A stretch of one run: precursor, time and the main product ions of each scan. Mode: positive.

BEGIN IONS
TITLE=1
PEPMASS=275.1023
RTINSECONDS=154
275.099 69
259.181 33
259.171 35
223.134 42
211.064 35
208.811 36
202.086 100
184.078 31
183.096 41
182.932 32
165.093 31
159.095 74
151.116 37
125.094 30
END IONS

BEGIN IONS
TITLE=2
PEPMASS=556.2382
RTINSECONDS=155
373.857 29
370.685 32
348.136 28
347.147 100
296.168 46
282.137 27
271.108 28
267.236 29
247.127 28
235.120 37
181.079 29
181.046 28
175.070 33
129.104 31
END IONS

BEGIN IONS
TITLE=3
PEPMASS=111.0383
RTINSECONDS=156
108.016 79
99.957 23
99.007 100
90.010 97
88.020 100
86.999 66
81.935 59
END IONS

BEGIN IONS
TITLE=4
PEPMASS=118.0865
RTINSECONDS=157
118.128 11
118.086 100
118.036 18
117.962 8
END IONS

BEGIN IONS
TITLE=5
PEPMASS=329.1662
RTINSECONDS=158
329.170 25
269.137 100
263.077 19
245.057 25
233.120 17
216.113 20
211.145 18
211.119 17
199.155 17
172.124 18
151.089 20
149.095 34
118.098 19
111.081 19
END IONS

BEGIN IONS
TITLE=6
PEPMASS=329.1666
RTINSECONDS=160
329.171 72
316.084 69
301.073 59
292.195 58
274.921 73
269.141 87
262.049 65
251.147 62
241.142 62
215.129 60
184.165 73
162.060 59
149.060 100
102.088 94
END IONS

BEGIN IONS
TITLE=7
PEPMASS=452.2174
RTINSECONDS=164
452.218 100
433.247 10
433.146 9
359.251 8
353.184 9
323.189 9
257.133 9
249.075 9
235.041 8
209.079 9
205.074 9
181.047 10
167.135 9
156.077 8
END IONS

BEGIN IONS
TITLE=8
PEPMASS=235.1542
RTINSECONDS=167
219.099 38
218.111 26
217.142 86
217.108 100
217.069 31
216.139 24
191.246 26
189.081 30
177.062 28
173.079 55
143.106 53
125.095 47
97.105 24
79.092 35
END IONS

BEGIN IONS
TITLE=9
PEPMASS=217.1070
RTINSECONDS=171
201.147 43
201.122 69
199.099 49
186.070 44
181.083 78
173.082 100
156.132 51
156.073 61
139.112 48
129.059 47
125.094 41
125.068 74
121.098 67
95.089 51
END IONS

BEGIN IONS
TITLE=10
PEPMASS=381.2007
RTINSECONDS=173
364.333 79
363.160 72
362.234 66
362.199 61
355.092 65
345.149 100
336.182 64
328.143 75
285.134 67
255.132 72
175.985 63
139.058 63
121.041 72
102.055 65
END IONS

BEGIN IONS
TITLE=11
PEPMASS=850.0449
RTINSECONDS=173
808.004 100
677.160 33
675.980 26
601.052 28
548.768 35
538.239 33
370.138 28
297.925 28
271.095 55
260.090 31
205.045 25
179.121 26
158.094 32
150.087 29
END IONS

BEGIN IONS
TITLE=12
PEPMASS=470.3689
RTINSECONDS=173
454.339 26
453.342 58
343.101 25
325.096 26
322.238 22
297.072 24
228.095 24
227.091 41
209.083 32
199.063 23
181.127 25
181.050 100
155.074 29
123.073 29
END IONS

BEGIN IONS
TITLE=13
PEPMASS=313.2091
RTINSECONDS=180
296.682 50
296.182 100
273.073 28
240.118 31
221.135 26
179.082 29
177.110 86
151.040 28
149.059 31
141.088 25
133.084 72
102.070 27
89.062 80
83.047 27
END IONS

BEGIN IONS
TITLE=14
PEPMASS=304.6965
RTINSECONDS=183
285.039 83
283.104 89
271.161 74
219.101 74
187.058 73
166.092 77
164.101 89
155.095 88
151.116 83
133.093 76
130.124 87
121.098 77
115.056 100
113.061 73
END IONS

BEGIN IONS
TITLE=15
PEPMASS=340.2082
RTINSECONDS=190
283.169 50
279.183 49
265.159 50
221.143 67
199.125 54
177.112 77
155.102 100
146.095 53
142.091 60
133.102 66
133.086 89
90.061 53
89.075 50
89.059 100
END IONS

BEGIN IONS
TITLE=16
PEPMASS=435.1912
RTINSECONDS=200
435.194 100
399.218 15
376.217 16
375.209 19
314.172 15
287.094 17
276.066 20
251.128 18
239.063 15
209.119 15
181.051 34
139.052 51
133.064 16
107.049 15
END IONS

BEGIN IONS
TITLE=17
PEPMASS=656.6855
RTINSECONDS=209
656.683 100
651.032 49
645.855 33
614.381 37
606.640 35
598.807 34
517.671 36
402.060 33
368.717 34
355.144 35
205.047 83
185.086 33
181.051 34
179.065 32
END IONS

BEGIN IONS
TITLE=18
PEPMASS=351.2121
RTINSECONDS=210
351.215 100
333.194 20
304.227 28
293.176 25
293.151 28
285.110 20
236.097 23
195.109 25
193.107 21
189.116 25
152.100 24
123.044 27
121.074 21
117.091 20
END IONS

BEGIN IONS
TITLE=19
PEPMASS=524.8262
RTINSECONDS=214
337.149 40
299.100 50
207.071 49
182.057 42
181.050 100
177.091 47
175.097 39
159.077 52
155.101 43
155.074 40
153.090 40
148.074 40
133.083 52
109.033 42
END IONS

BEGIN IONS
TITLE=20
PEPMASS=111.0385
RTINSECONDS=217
102.035 35
99.010 33
92.095 21
89.019 12
88.023 41
87.029 5
87.003 100
85.951 55
79.016 51
END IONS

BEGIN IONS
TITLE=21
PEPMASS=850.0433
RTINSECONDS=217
821.238 46
809.003 95
807.997 100
649.752 53
582.862 52
570.621 52
551.192 48
458.787 48
421.923 52
417.163 48
279.167 45
207.060 48
150.109 45
137.098 48
END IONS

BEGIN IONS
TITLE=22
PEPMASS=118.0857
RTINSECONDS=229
118.087 100
85.120 16
END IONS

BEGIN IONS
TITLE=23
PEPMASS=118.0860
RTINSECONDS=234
118.087 100
98.952 11
END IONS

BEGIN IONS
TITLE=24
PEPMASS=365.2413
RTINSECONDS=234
350.231 26
349.198 29
347.175 24
305.206 100
303.196 35
297.137 20
250.143 23
179.073 20
174.141 21
159.102 25
137.061 24
135.078 21
125.063 21
105.071 22
END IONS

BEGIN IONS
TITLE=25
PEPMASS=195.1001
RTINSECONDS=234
180.069 100
177.123 95
172.116 52
171.049 63
170.968 88
151.094 93
142.817 22
END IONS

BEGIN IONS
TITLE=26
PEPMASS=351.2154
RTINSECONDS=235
351.212 100
336.095 14
315.141 13
314.168 16
247.109 15
234.116 12
221.163 19
219.060 15
168.110 13
167.145 14
164.111 15
157.088 13
149.109 14
143.116 13
END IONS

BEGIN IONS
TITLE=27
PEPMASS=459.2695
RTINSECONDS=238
457.227 45
442.255 45
441.259 58
426.274 47
416.267 100
398.274 50
261.149 50
260.100 53
235.166 45
232.133 42
210.048 61
154.123 56
153.092 51
109.111 43
END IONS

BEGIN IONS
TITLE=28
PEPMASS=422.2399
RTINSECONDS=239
387.201 96
363.210 74
292.906 100
269.115 73
251.194 73
244.139 80
191.117 76
189.102 75
175.098 81
165.090 75
157.083 69
147.067 69
138.103 71
122.069 69
END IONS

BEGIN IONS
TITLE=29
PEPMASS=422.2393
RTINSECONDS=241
387.203 100
386.225 42
385.251 47
367.240 41
311.138 48
298.090 56
227.129 53
185.130 39
154.095 45
144.076 54
143.102 39
135.043 49
125.095 41
93.068 42
END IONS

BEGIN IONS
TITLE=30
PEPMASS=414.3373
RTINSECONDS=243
414.336 100
397.242 6
363.254 6
355.946 6
316.940 6
251.166 6
219.172 7
213.113 6
205.159 6
201.158 7
167.078 6
165.167 6
149.063 7
99.043 6
END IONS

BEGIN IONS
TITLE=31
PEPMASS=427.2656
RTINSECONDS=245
427.264 100
425.278 26
425.207 31
380.269 15
366.928 13
345.208 15
314.147 11
292.223 12
267.160 15
145.102 14
143.112 13
135.117 14
127.079 11
110.071 11
END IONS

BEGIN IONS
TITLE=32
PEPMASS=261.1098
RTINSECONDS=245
261.113 100
243.162 39
241.114 38
227.064 41
225.148 69
192.963 44
181.135 39
181.081 39
173.999 36
151.148 39
151.074 49
145.102 47
95.087 43
85.065 56
END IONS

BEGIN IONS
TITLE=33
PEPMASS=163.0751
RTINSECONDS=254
163.077 94
146.081 31
144.000 30
131.047 28
125.988 27
106.037 39
105.032 100
END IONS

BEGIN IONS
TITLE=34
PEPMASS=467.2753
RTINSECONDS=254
467.278 100
465.289 50
451.137 27
407.274 25
330.217 24
275.206 31
271.095 25
266.078 26
261.113 27
251.090 29
193.123 30
141.093 27
140.159 26
122.100 26
END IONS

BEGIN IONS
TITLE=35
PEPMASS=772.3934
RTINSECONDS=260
772.398 100
756.374 45
687.002 43
650.316 46
649.311 69
477.235 49
433.206 39
387.724 39
348.336 40
345.153 50
261.134 40
217.104 75
181.057 37
155.067 41
END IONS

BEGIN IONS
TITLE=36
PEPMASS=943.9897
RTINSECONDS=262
943.988 100
888.679 54
828.534 55
755.271 60
667.089 64
550.147 61
519.296 66
470.152 51
414.236 99
394.206 60
363.255 58
307.101 58
255.109 56
197.077 59
END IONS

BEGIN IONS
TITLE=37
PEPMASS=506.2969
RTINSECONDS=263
503.379 59
503.259 50
472.284 55
470.342 50
357.271 55
328.096 57
293.170 68
281.173 62
251.125 54
245.140 100
227.129 75
155.113 52
133.094 61
125.097 54
END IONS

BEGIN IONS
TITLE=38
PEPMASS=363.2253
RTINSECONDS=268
363.224 100
361.194 20
339.925 17
280.194 16
262.159 25
253.154 16
247.102 20
225.250 17
223.166 18
191.180 21
180.178 18
167.070 16
121.105 17
95.087 15
END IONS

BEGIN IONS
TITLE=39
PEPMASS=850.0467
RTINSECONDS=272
850.036 92
829.044 61
807.991 100
807.894 60
762.709 55
541.175 54
382.237 61
362.233 50
321.201 98
281.079 53
277.078 50
209.079 51
207.069 51
142.091 52
END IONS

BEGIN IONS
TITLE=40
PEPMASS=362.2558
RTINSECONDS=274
329.192 56
309.199 99
307.182 65
303.191 61
285.184 56
251.166 60
250.089 100
181.098 62
167.071 63
155.113 72
141.090 57
133.105 62
125.097 63
109.068 72
END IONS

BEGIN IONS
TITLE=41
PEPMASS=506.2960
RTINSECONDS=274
473.235 42
473.196 39
471.258 77
459.255 37
453.329 39
453.246 100
329.300 37
305.140 38
304.152 48
299.176 41
283.153 40
227.132 51
171.103 49
125.059 39
END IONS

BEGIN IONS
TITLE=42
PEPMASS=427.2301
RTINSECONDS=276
427.231 64
395.274 92
385.181 64
353.188 67
317.149 63
297.168 64
207.132 62
205.040 60
193.123 62
167.143 69
153.102 60
127.108 58
116.076 100
101.061 90
END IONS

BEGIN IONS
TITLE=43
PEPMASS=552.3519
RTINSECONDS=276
552.351 38
550.386 100
491.308 40
386.223 44
382.268 40
349.246 38
348.233 45
329.094 38
322.007 51
274.075 44
184.074 41
179.105 44
109.062 62
107.086 50
END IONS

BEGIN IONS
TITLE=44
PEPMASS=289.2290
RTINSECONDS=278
289.230 51
272.202 37
272.176 42
229.197 100
201.887 40
181.130 38
161.137 57
147.118 58
143.102 48
132.091 39
123.119 44
119.081 39
94.068 38
93.068 37
END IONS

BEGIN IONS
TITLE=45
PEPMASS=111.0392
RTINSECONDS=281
99.013 98
98.019 100
97.010 80
91.026 62
88.020 67
END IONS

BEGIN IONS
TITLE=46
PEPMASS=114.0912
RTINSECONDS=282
114.092 100
111.996 18
END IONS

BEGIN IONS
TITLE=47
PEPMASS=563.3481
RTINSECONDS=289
563.353 100
561.341 62
521.073 36
514.099 32
439.246 35
430.277 44
273.187 32
268.144 41
267.158 35
217.117 31
194.133 34
163.117 31
155.113 36
123.080 43
END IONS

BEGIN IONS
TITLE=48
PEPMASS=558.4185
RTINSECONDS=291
558.420 81
543.406 44
542.386 49
541.394 100
523.326 51
521.342 54
349.257 45
276.132 49
233.175 51
175.134 91
127.112 50
121.070 47
117.090 84
115.078 49
END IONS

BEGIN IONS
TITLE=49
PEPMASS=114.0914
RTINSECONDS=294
114.384 11
114.093 100
114.064 14
113.908 8
END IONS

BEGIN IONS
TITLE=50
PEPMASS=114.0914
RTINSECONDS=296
114.092 100
96.076 12
END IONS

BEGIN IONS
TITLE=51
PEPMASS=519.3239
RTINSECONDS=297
519.324 100
517.305 77
487.236 39
461.229 44
397.739 39
363.267 50
349.245 39
347.139 42
250.121 46
237.054 43
228.108 38
191.109 39
185.135 45
146.095 38
END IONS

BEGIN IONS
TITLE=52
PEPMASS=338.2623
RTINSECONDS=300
303.214 100
281.096 51
261.223 38
245.187 46
229.181 32
225.115 36
223.133 40
220.082 58
219.902 42
181.097 41
147.084 42
133.098 44
131.069 35
107.098 34
END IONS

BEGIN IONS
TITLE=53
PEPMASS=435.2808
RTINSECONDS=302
433.154 100
410.204 58
403.252 76
319.177 100
309.178 62
306.137 58
303.160 57
279.126 64
272.172 62
245.134 57
240.158 76
227.126 61
143.107 81
139.048 67
END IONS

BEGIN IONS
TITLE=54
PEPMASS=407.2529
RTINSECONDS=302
407.252 100
405.222 8
405.182 11
390.242 10
389.245 20
366.696 8
297.212 9
270.983 9
181.084 8
164.152 8
141.121 10
121.040 11
111.046 17
101.063 9
END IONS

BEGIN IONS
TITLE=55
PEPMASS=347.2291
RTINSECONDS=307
347.230 100
345.217 11
311.215 36
305.282 11
295.224 13
265.219 14
257.123 12
230.241 27
215.126 12
189.114 16
157.086 12
118.085 19
113.094 11
98.983 13
END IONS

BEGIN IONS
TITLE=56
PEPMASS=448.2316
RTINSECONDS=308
431.238 32
429.282 35
385.180 29
310.703 46
298.136 59
297.135 100
235.120 36
191.109 31
149.098 36
149.056 31
141.123 29
134.070 38
133.063 38
97.100 41
END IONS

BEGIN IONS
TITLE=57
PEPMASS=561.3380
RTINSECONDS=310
561.345 62
559.317 100
547.357 50
529.325 59
528.328 50
487.354 46
419.244 55
387.255 48
277.174 47
244.102 47
209.083 49
166.131 49
127.075 54
83.049 46
END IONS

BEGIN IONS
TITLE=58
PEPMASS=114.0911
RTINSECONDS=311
114.092 100
82.971 8
END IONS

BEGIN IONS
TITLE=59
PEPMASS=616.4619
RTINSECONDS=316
616.461 99
602.334 49
599.460 100
583.316 96
582.319 48
572.303 59
569.382 48
559.403 60
418.869 51
393.224 61
337.105 58
327.160 50
118.087 50
95.048 54
END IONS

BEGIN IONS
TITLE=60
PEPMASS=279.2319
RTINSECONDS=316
279.232 56
263.222 100
234.140 53
218.117 67
216.096 58
204.099 86
191.086 76
181.127 55
165.139 67
165.093 69
151.101 71
147.116 56
145.097 59
121.096 79
END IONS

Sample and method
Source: Homo sapiens
MS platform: maXis
Clinical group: healthy
Time: week 9
Method: C18 positive ESI, maXis Q-TOF
Treatment: personal products resumed
Material: skin swab, Arm
Study: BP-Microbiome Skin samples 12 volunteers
